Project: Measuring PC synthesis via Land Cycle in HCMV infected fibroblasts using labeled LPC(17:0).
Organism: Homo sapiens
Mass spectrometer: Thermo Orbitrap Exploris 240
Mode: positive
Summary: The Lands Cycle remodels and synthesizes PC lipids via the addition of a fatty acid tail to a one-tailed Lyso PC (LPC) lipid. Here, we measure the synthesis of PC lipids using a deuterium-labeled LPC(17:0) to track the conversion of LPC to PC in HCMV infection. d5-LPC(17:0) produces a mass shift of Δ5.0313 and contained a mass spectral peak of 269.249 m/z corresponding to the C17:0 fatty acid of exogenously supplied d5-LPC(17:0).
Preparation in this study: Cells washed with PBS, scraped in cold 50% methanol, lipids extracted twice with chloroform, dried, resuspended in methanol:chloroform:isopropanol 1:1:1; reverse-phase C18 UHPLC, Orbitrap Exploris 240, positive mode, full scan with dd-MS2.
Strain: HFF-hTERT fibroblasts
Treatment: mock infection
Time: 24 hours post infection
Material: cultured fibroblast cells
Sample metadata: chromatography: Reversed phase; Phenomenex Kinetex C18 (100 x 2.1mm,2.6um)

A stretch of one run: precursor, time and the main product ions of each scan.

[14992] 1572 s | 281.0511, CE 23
{"ions": [[50.5793,89],[64.5943,89],[69.5910,95],[78.9458,79],[79.9619,86],[81.1237,75],[148.1980,83],[192.4451,80],[281.0522,100]]}

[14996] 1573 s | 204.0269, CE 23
{"ions": [[88.9781,15],[132.8958,11],[204.0266,100]]}

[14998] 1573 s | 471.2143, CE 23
{"ions": [[56.7237,19],[63.3991,18],[75.5962,18],[84.6434,19],[124.3065,18],[124.8100,22],[127.7777,21],[160.2654,24],[161.7706,17],[167.4768,20],[186.4362,19],[216.3599,22],[218.9967,17],[286.0031,20],[430.5982,20],[471.2155,100]]}

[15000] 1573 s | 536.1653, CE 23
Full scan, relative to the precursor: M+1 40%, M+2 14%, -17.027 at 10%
{"ions": [[59.0527,16],[60.0858,16],[98.8536,16],[119.1066,16],[148.8483,17],[167.0554,19],[247.1848,17],[281.0507,18],[293.0806,19],[299.0618,100],[337.1912,18],[415.0348,17],[438.1842,16],[450.1598,18]]}

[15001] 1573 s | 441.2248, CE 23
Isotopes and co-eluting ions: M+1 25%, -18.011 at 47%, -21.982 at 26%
{"ions": [[146.1932,5],[165.7913,5],[186.8759,5],[234.8680,4],[380.3214,5],[441.2244,100]]}

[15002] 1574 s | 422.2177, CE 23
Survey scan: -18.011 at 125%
{"ions": [[110.6263,98],[116.4919,100],[151.0958,85],[231.0362,85],[316.6316,92],[366.8965,81]]}

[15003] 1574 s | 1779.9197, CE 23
{"ions": [[193.2750,81],[282.4657,100],[311.9832,85],[374.8579,94],[539.5010,80],[1026.8964,85],[1107.1119,96]]}

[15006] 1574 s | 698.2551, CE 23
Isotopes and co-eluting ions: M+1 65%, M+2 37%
{"ions": [[98.8520,35],[104.1224,35],[107.9672,38],[143.1310,34],[166.0104,40],[193.9346,33],[221.0851,44],[239.0950,100],[274.1080,36],[295.1029,72],[306.3282,39],[369.1216,90],[374.2193,35],[439.8343,39],[484.5127,39],[680.6147,39]]}

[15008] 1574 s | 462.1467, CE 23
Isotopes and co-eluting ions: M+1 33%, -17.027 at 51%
{"ions": [[53.9841,85],[67.9758,86],[89.9439,98],[235.2053,84],[279.0667,100],[399.9560,88]]}

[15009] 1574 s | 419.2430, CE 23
{"ions": [[52.2574,90],[55.8434,85],[57.4195,73],[60.9483,79],[62.6372,82],[65.2880,79],[83.5499,79],[97.8283,88],[111.5692,84],[120.7614,78],[147.7045,79],[151.3573,80],[190.4534,92],[220.1509,100],[228.0839,84]]}

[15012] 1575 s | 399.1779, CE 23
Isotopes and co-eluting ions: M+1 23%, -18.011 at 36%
{"ions": [[75.8917,2],[79.9759,2],[87.9545,3],[97.1153,2],[179.9666,2],[387.0747,2],[399.1778,100]]}

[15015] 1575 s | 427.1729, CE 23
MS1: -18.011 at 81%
{"ions": [[52.9234,21],[55.9362,20],[70.1007,20],[76.8868,21],[84.1134,21],[84.1167,21],[131.1074,23],[292.8255,20],[339.2519,22],[427.1717,100]]}

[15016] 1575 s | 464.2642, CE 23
{"ions": [[50.9784,78],[82.0269,72],[185.2071,100],[220.0688,88],[251.1156,87],[297.7126,90]]}

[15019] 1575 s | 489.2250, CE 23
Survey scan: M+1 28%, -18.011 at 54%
{"ions": [[68.9891,6],[242.9267,6],[338.6878,6],[349.9677,7],[386.7411,6],[418.9942,13],[452.8675,7],[480.9744,7],[489.2249,100]]}

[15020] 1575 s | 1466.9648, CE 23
{"ions": [[214.2240,76],[220.2633,100],[661.9971,83],[958.9217,100]]}

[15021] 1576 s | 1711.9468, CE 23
{"ions": [[163.5651,84],[230.4198,80],[306.9021,86],[414.6697,86],[500.4483,86],[581.3687,98],[651.9172,100],[699.7267,91],[859.3700,90],[1094.4196,92],[1171.4628,93]]}

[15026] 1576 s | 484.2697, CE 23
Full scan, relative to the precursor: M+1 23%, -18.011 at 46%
{"ions": [[58.0514,38],[83.9971,38],[102.1380,37],[113.1162,32],[350.8886,36],[484.2744,100]]}

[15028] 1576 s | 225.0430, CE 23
{"ions": [[52.0418,31],[66.0143,30],[75.8983,31],[77.0519,27],[78.0286,32],[192.9863,29],[225.0427,100]]}

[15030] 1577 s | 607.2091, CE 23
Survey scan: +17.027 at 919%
{"ions": [[72.9877,82],[76.8850,86],[96.9733,82],[137.9526,78],[227.9390,78],[246.0129,76],[448.9297,100],[535.6942,85]]}

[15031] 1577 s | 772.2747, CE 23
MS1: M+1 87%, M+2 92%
{"ions": [[88.9781,94],[99.9455,85],[100.0756,87],[179.9233,84],[239.0954,100],[241.2999,99],[268.9399,87],[476.0022,83],[620.7267,96]]}

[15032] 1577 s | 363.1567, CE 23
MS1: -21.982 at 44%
{"ions": [[93.0120,22],[124.9846,21],[132.0095,25],[170.9725,21],[222.2208,22],[223.0448,23],[233.0540,25],[282.1499,24],[363.1557,100]]}

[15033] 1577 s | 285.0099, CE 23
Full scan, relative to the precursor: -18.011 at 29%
{"ions": [[107.0425,86],[224.2208,86],[247.7500,100]]}

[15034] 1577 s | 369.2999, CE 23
{"ions": [[128.0639,36],[133.9970,38],[147.1596,44],[363.2377,46],[369.3005,100]]}

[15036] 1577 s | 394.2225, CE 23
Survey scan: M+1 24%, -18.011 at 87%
{"ions": [[197.1369,78],[297.2333,85],[363.1144,100]]}

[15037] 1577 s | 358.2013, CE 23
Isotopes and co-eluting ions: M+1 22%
{"ions": [[72.0060,95],[75.0861,73],[106.8904,91],[106.9246,88],[107.8436,100],[118.8608,81],[130.9154,83],[175.0527,81],[284.9868,85],[345.6528,90],[354.8354,84]]}

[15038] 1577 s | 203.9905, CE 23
{"ions": [[80.0471,13],[88.9781,17],[109.0586,14],[203.9904,100]]}

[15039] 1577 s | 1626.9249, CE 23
{"ions": [[272.9155,96],[451.7104,80],[532.3959,82],[657.4124,96],[996.2453,100]]}

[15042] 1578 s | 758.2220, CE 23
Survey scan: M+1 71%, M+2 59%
{"ions": [[84.9185,4],[120.1022,4],[141.9945,5],[149.0450,14],[167.0554,10],[221.0847,15],[225.0434,12],[239.0949,19],[245.1856,4],[281.0503,25],[295.1028,8],[299.0615,100],[313.1153,5],[341.0184,6],[355.0701,56],[359.0280,42],[385.1394,5],[403.8021,4],[415.0364,48],[429.0883,66],[503.1076,52],[758.2182,5]]}

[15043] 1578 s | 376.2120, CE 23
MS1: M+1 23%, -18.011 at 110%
{"ions": [[70.0403,100],[89.0325,78],[256.7769,96],[373.3405,92]]}

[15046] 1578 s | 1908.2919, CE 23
{"ions": [[172.3235,97],[215.3127,100],[908.3948,96],[1001.2095,99],[1538.5537,100]]}

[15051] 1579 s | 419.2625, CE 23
{"ions": [[70.0809,78],[111.0877,79],[119.0625,88],[154.1464,82],[166.8334,80],[255.2611,79],[273.8076,97],[361.0532,100],[394.0716,88]]}

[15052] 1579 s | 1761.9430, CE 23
{"ions": [[163.4143,83],[171.8475,100],[422.0040,82],[498.3293,96],[563.1683,84],[564.5508,75],[687.5649,74],[1071.0972,85],[1122.4331,83],[1286.4330,75]]}

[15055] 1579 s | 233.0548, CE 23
{"ions": [[53.0740,15],[82.9558,16],[88.9782,19],[90.9738,17],[122.0097,17],[122.9140,20],[233.0543,100]]}

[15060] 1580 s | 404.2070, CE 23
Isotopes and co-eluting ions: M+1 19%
{"ions": [[67.0163,78],[264.7330,84],[321.3433,80],[384.6560,100]]}

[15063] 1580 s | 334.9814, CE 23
{"ions": [[52.2333,90],[52.4901,88],[60.8586,99],[63.5855,93],[64.5426,98],[64.9556,86],[67.8936,97],[74.2422,92],[95.6336,95],[111.4537,100]]}

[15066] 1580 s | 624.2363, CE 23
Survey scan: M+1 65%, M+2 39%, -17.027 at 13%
{"ions": [[88.9783,90],[152.1071,67],[187.7899,73],[239.0950,100],[465.8674,67],[530.7089,78]]}

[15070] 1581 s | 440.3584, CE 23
{"ions": [[109.0686,89],[231.9536,96],[297.0793,100],[325.0653,87],[351.1371,94]]}

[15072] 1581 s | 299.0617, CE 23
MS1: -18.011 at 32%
{"ions": [[51.9728,66],[105.0230,70],[117.0412,63],[129.1198,69],[139.9827,70],[225.1276,92],[232.8092,72],[243.1853,76],[299.0618,100]]}

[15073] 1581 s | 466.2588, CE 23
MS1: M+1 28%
{"ions": [[71.5002,89],[81.3440,100],[82.6683,86],[83.9693,84],[87.2873,79],[109.0112,93],[137.3455,83],[276.7670,83]]}

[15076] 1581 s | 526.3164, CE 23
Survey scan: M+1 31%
{"ions": [[86.2880,89],[111.5602,96],[112.7139,92],[122.8310,90],[160.0499,100],[171.5670,96],[189.5229,96],[245.4145,89],[504.3354,99]]}

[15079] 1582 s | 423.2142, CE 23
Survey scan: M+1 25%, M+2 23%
{"ions": [[65.9166,4],[72.0785,4],[76.9660,4],[145.0626,4],[230.8310,5],[332.7688,4],[346.3171,4],[389.4272,5],[404.4440,5],[423.2136,100]]}

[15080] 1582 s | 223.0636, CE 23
{"ions": [[63.0127,15],[207.0328,18],[223.0634,100]]}

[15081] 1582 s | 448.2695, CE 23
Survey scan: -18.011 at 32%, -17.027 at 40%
{"ions": [[84.9054,85],[96.9980,68],[140.1756,82],[177.1460,80],[209.0489,72],[215.7604,100],[238.1110,87],[248.1046,81],[299.2523,88]]}

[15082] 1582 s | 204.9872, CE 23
{"ions": [[85.9249,14],[88.9781,17],[204.9870,100]]}

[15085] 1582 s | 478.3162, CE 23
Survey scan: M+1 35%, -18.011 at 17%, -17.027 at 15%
{"ions": [[65.9136,81],[74.0408,78],[164.1758,88],[182.0501,84],[361.4195,84],[475.2887,100]]}

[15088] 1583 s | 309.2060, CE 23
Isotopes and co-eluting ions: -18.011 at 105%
{"ions": [[66.4944,83],[68.7093,100],[82.6757,92],[110.6085,87],[121.9807,91],[126.1428,87],[129.1504,91],[137.3253,82]]}

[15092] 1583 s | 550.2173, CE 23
{"ions": [[64.3507,87],[69.7590,99],[94.3795,93],[119.3603,86],[125.5927,84],[136.7234,85],[171.2643,96],[256.9132,99],[264.1151,100],[271.9771,90],[277.6709,83]]}

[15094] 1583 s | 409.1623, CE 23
{"ions": [[56.9436,14],[83.0456,15],[87.0649,13],[240.9940,16],[291.0975,14],[409.1622,100]]}

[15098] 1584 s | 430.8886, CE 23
{"ions": [[183.1746,27],[233.0551,36],[350.1663,29],[361.0264,100],[427.4788,33]]}

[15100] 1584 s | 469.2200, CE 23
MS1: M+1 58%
{"ions": [[96.1310,15],[428.9908,14],[453.7565,15],[469.2199,100]]}

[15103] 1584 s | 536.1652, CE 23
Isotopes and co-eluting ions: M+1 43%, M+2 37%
{"ions": [[74.0952,26],[126.0636,26],[265.8608,26],[281.0515,32],[299.0616,100],[299.1846,28],[304.9394,36],[330.1321,31],[363.2066,27],[382.1876,30],[415.0360,40],[503.1077,66]]}

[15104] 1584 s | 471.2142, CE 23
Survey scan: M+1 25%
{"ions": [[180.0113,9],[270.9167,11],[403.2738,11],[471.2146,100]]}

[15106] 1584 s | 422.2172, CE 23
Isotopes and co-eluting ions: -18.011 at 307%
{"ions": [[65.9901,93],[109.0653,100],[138.1308,96],[387.9630,100]]}

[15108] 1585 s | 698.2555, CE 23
{"ions": [[174.0631,41],[221.0843,52],[225.0423,50],[239.0954,86],[295.1028,100],[299.0628,69],[369.1225,98],[599.5515,54]]}

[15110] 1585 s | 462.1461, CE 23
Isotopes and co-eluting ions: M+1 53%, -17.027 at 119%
{"ions": [[87.0338,79],[93.9588,76],[120.0579,71],[121.8613,81],[261.2278,83],[377.0173,100]]}

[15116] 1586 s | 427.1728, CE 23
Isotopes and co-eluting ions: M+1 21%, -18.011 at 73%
{"ions": [[112.1111,8],[245.7949,8],[331.6951,8],[427.1729,100]]}

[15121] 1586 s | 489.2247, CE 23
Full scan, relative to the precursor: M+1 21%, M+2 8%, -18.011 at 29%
{"ions": [[57.0789,3],[168.8861,2],[175.9493,2],[312.7732,3],[313.8712,3],[342.9261,2],[351.0347,2],[489.2253,100]]}

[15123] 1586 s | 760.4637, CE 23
{"ions": [[184.0738,24],[221.0843,16],[239.0957,30],[281.0521,33],[282.0509,26],[299.0618,100],[300.0609,58],[301.0598,53],[355.0702,31],[357.0679,25],[359.0300,22],[360.0297,16],[361.0262,30],[415.0375,24],[417.0372,26],[429.0895,37],[430.0897,28],[431.0869,72],[503.1072,18],[504.1093,43],[505.1057,75],[649.4041,16]]}

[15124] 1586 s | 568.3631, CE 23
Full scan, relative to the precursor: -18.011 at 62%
{"ions": [[166.9172,98],[244.9069,82],[359.8805,79],[546.0549,91],[546.7568,100]]}

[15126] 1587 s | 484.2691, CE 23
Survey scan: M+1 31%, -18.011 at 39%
{"ions": [[127.9896,17],[133.0858,19],[142.0305,20],[175.1353,16],[189.8118,17],[290.3079,17],[308.9642,18],[477.0345,16],[484.2751,100]]}

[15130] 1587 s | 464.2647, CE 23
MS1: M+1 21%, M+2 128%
{"ions": [[62.0450,86],[116.0231,93],[132.0173,100],[227.2345,90]]}

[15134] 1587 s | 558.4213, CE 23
{"ions": [[86.5151,86],[86.5587,99],[102.3205,88],[118.4608,100],[119.7399,98],[120.2179,91],[131.6867,100],[262.5938,83],[273.3584,95],[279.6698,96],[292.5638,92],[333.5233,90],[380.9583,90],[485.5590,89]]}

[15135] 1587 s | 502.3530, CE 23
{"ions": [[121.1264,42],[178.8871,46],[281.0516,60],[299.0612,100],[359.0287,71],[415.0372,74]]}
